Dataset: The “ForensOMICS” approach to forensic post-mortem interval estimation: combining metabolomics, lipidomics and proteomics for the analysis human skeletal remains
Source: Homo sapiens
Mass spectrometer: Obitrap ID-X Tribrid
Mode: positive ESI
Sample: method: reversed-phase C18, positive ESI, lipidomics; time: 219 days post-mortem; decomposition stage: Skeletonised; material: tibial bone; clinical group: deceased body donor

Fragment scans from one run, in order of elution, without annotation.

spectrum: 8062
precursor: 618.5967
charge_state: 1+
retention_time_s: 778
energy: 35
productMz: [618.5980,311.3861,78.0397,589.3724,488.2149,134.1210]
abundance: [100,2,1,1,1,1]

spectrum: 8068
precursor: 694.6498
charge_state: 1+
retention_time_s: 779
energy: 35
productMz: [493.3107,148.8139,416.4129,268.3004,323.7876,105.9464,130.0169,146.9834]
abundance: [100,98,96,93,92,91,88,86]

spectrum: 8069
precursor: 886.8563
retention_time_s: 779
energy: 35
productMz: [886.8545,264.2683,262.2517,494.9089,577.4296,207.9905,546.3776,269.2555,150.0762,93.0388]
abundance: [100,5,2,2,2,2,2,2,2,1]

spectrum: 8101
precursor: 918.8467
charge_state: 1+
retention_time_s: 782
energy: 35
productMz: [918.8563,618.5510,385.4148,264.2692,420.9586,113.1452,283.2889,114.9202,105.8677]
abundance: [100,71,42,41,35,29,29,23,22]

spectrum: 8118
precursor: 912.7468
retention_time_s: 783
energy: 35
productMz: [815.6445,264.2682,563.9901,476.5204,324.1820,326.2636,151.0001,162.8561,150.1817,159.9818]
abundance: [100,97,93,93,85,83,70,65,64,61]

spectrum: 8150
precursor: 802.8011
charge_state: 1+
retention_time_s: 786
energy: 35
productMz: [95.0852,767.7637,749.7552,109.1010,97.1008,289.0594,444.7116,251.2375,319.7656,450.9794,150.8375,149.1321]
abundance: [100,94,73,55,53,43,40,40,39,39,35,32]

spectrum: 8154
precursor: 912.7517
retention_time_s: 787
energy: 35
productMz: [912.7499,461.8572,694.9861,797.1185,721.8557,816.5340,751.9382,264.2680,350.1156,776.3958,150.0822,126.0732,98.8848]
abundance: [100,60,58,55,51,51,50,50,49,48,38,33,26]

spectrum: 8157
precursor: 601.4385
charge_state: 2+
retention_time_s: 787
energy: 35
productMz: [133.0856,173.4563,173.4658,147.3606,177.1118,416.2581,134.0890,147.3501,585.4427,147.3691,147.3799,245.1263,917.6967,417.2591,534.6902,338.3845,264.8781,192.7516,147.3398,1167.4625,117.5826,129.9084,208.0005,142.7859,147.3985,147.3875,120.1659,147.3317,151.6399,163.3020,126.0526,126.6137,121.5356]
abundance: [100,83,83,82,44,41,38,37,35,33,32,30,28,27,25,25,24,24,24,24,21,20,20,19,19,18,18,18,18,18,16,16,15]

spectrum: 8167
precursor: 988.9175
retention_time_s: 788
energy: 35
productMz: [107.0852,149.1319,109.1008,135.1165,121.1007,888.8694,161.1322,920.8839,368.0332,828.2202,549.6125,526.0117,454.9641,150.1465,173.2000,128.9794,128.8297]
abundance: [100,98,97,87,80,71,68,68,67,63,60,58,58,46,44,44,37]

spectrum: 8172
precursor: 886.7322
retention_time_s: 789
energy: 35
productMz: [500.3884,886.7319,868.8488,463.2967,178.8846,431.3033,308.9332,152.1845,204.2307,224.9846,127.0428,135.8976,121.0121]
abundance: [100,95,50,43,42,42,40,39,39,38,34,32,29]

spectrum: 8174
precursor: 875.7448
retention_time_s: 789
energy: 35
productMz: [165.0906,429.3723,436.2328,586.0861,508.4242,524.5168,428.9322,476.4394,215.7988,256.7739,127.8635,95.0852]
abundance: [100,72,15,15,15,15,13,13,13,12,9,9]

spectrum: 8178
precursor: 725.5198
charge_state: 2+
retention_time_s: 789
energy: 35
productMz: [173.4587,133.0855,177.1116,481.4595,173.4680,134.0889,1167.6086,246.0298,221.1384,243.1508,185.7068,694.6048,273.6173,296.5876,316.0562,262.9550,556.2927,274.1995,222.1411,432.6964,168.0951,140.7695,130.5722,170.2955,144.3171,139.9441,142.7451,126.7807,128.2968]
abundance: [100,39,19,13,13,12,10,8,8,8,8,8,8,7,7,7,7,7,7,7,7,6,6,6,6,6,6,5,5]

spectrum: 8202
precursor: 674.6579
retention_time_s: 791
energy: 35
productMz: [674.6586,89.0594,340.4207,133.0854,352.3271,420.9940,238.0629,172.1378,106.9575,267.9893,177.1111,152.1777]
abundance: [100,3,1,1,1,1,1,1,1,1,1,1]

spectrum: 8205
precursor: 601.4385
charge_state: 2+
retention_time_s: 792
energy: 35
productMz: [173.4604,133.0854,832.6534,400.2275,1187.4313,177.1118,817.5151,249.2274,585.4435,234.0069,220.5729,243.8268,267.4951,277.9145,173.3880,330.6690,134.0891,118.2513,124.6738,118.3798,115.6314]
abundance: [100,40,11,9,9,9,9,8,8,7,7,7,7,7,7,7,7,5,5,5,5]

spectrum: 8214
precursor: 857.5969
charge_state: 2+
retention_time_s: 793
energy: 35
productMz: [173.4636,147.3627,147.3527,173.4546,147.3429,147.3728,147.3340,484.9471,215.9972,185.4774,141.4334,224.0190,179.3614,147.3815]
abundance: [100,44,32,25,24,23,21,17,16,16,15,15,14,13]

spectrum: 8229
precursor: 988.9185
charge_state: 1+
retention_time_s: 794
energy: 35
productMz: [542.5464,555.3343,590.7429,149.1323,710.7520,396.1472,109.1010,285.3294,245.0560,142.9504,189.0654,113.1528]
abundance: [100,71,70,70,69,67,67,63,57,54,51,43]

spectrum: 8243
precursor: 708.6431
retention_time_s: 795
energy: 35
productMz: [708.6486,495.2695,663.4582,439.2064,607.3947,551.3319,383.1438,327.0803,89.0598,227.2014,414.4926,495.2263,133.0861,205.2601,266.2831,576.9977,295.2556,88.0804,93.9064,278.2209]
abundance: [100,29,28,19,18,14,11,6,2,2,1,1,1,1,1,1,1,1,1,1]

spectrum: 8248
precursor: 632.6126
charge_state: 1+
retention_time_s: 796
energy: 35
productMz: [632.6119,264.2679,369.9152,450.7999,240.8003,137.0999,80.8700,112.0020,173.0728]
abundance: [100,1,1,1,1,1,1,1,1]

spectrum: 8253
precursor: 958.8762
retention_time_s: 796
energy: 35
productMz: [348.3066,958.8845,799.2446,214.9555,211.0053,102.0023]
abundance: [100,87,86,75,72,59]

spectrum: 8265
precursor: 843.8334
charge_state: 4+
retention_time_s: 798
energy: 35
productMz: [173.4611,808.7960,790.7847,835.0677,177.1114,772.7775,762.7944,1048.6461,1334.3636,283.1797,826.1693,748.7473,1179.3491,1184.2400,370.2346,418.3093,666.2222,356.3953,187.3642,404.6761,169.5258,350.3480,183.8140,170.3284]
abundance: [100,92,24,19,14,12,12,9,9,8,8,7,7,7,7,7,7,6,6,6,6,6,6,5]

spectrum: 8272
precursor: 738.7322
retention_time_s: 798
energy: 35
productMz: [251.2374,269.2464,185.1530,261.8057,163.1632,139.1114,133.0855,104.9162]
abundance: [100,72,68,60,48,43,42,36]

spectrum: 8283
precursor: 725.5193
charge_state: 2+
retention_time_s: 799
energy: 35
productMz: [173.4592,133.0854,221.1375,177.1117,717.0038,614.8627,285.7000,265.1640,316.7913,1150.9974,1212.8553,454.1142,397.1254,427.9195,357.9545,422.9679,417.7763,126.5041,135.6830,163.8644,132.6746,131.9733,151.8770,137.9205]
abundance: [100,39,12,11,10,8,8,7,7,7,7,7,7,7,7,7,6,6,6,6,5,5,5,4]

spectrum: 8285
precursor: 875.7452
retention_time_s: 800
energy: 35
productMz: [165.0906,737.4876,393.7983,759.3873,212.1276,287.2751,203.9038,253.0987,168.8071,134.0284,144.1264,101.1135]
abundance: [100,82,80,71,68,62,62,62,60,53,51,42]

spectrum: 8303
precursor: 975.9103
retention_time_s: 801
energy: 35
productMz: [542.8989,637.0352,554.6812,778.8072,341.1853,475.2505,261.1857,454.9276,317.7608,153.0085,183.8210]
abundance: [100,97,90,84,84,82,78,75,75,66,57]

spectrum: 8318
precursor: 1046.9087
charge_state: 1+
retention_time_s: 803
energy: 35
productMz: [1046.9044,186.0574,442.5112,351.0029,813.3633,569.2691,402.3423,497.1421,482.4072,193.0659,157.9683,155.1834]
abundance: [100,70,25,23,21,20,20,20,19,17,14,13]

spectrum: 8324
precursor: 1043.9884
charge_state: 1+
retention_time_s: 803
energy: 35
productMz: [1043.9886,116.0018,115.9967,664.1238,474.0349,299.1911,198.0083,239.2193,378.1326,226.1359,335.3184,145.1112,156.0180]
abundance: [100,2,2,1,1,1,1,1,1,1,1,1,1]

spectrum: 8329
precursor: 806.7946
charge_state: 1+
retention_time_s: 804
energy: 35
productMz: [487.4872,469.4751,283.2631,111.1164,489.5039,95.0852,505.4969,265.2523,507.5128,374.1579,89.0594,97.1009,125.1322,135.1164,103.8480]
abundance: [100,81,73,68,63,61,61,60,42,41,39,36,31,28,26]

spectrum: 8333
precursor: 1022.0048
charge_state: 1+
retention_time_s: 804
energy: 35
productMz: [173.0593,403.3098,371.9162,317.8546,174.0622,706.5714,282.9904,173.8096,111.1164,125.1013,129.1174,99.8854]
abundance: [100,69,67,66,63,60,57,57,53,50,48,35]

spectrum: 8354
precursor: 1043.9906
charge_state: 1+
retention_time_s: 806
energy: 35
productMz: [1043.9889,116.0017,115.9969,1028.4437,594.1157,343.9705,252.1591,227.2560,307.9464,290.3018,112.0275]
abundance: [100,2,2,1,1,1,1,1,1,1,1]

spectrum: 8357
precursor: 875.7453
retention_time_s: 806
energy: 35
productMz: [165.0907,429.3730,447.3839,179.1064,857.7377,109.1009,205.1217,865.0099,752.0927,302.0585,479.4330,276.7257,259.8670,137.0955,95.0852,168.0780,288.7183,138.8976,142.8245,138.8801]
abundance: [100,19,14,3,3,3,2,2,2,2,2,2,2,2,2,2,2,2,2,1]

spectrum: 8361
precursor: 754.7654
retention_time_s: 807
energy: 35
productMz: [509.4921,85.1008,299.2574,509.5368,252.2679,269.2844,740.4142,458.0128,308.9840,95.0851,383.2766,89.0594,315.2133,130.8674,251.9893,111.1163]
abundance: [100,5,4,3,3,2,2,2,2,2,1,1,1,1,1,1]

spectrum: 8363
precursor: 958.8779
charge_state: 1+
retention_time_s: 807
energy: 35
productMz: [958.8699,470.3779,581.0277,124.9758]
abundance: [100,62,55,42]

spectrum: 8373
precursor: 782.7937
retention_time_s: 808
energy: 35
productMz: [509.4942,523.4711,533.8743,382.3788,537.5195,528.5995,398.7032,161.9160,171.8374,101.9215,91.0560]
abundance: [100,92,65,62,61,56,52,43,40,31,29]

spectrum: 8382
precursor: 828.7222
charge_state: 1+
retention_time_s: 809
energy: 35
productMz: [828.7192,811.7141,795.7020,810.7079,386.3774,443.3523,545.4207,551.3339,250.1496,596.4431,731.0621,295.0171,491.5927,177.0767,102.9164,101.1279]
abundance: [100,22,9,8,6,5,4,4,4,4,4,3,3,3,2,2]

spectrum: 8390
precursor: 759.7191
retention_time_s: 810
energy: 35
productMz: [759.7198,97.0758,663.5342,655.8938,499.0227,366.1104,140.1324,155.9489,108.0011,98.0487,87.0211]
abundance: [100,9,9,8,8,7,6,6,4,4,3]

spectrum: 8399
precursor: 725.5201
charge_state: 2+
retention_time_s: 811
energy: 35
productMz: [173.4636,133.0855,177.1116,173.4544,727.0219,1105.7319,961.5999,965.2687,1135.9686,609.6360,341.8695,225.0790,161.4457]
abundance: [100,44,32,28,12,12,11,11,10,9,8,8,7]

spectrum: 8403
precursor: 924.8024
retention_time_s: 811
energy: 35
productMz: [924.8082,234.7429,367.3632,246.9322,409.1749,632.1053,238.1189,239.0957,248.2146,133.0857,121.0839]
abundance: [100,19,17,17,17,17,16,16,15,14,10]

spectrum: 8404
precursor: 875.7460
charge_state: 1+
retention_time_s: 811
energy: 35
productMz: [165.0908,429.3725,447.3835,205.1219,137.0957,163.1120,857.7358,525.0612,570.0063,450.2076]
abundance: [100,31,10,3,2,2,1,1,1,1]

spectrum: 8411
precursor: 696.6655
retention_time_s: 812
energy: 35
productMz: [556.2625,173.8410,587.1426,116.1046,374.3742,139.0588,250.7784,200.8836]
abundance: [100,85,85,82,79,73,73,72]

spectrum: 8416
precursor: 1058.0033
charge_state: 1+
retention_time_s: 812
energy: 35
productMz: [899.7821,938.1235,809.9276,522.5930,329.0718,727.9047,230.8733,187.9170,208.9538,144.8741,186.1328,114.0334]
abundance: [100,96,88,86,85,82,80,71,68,58,57,46]
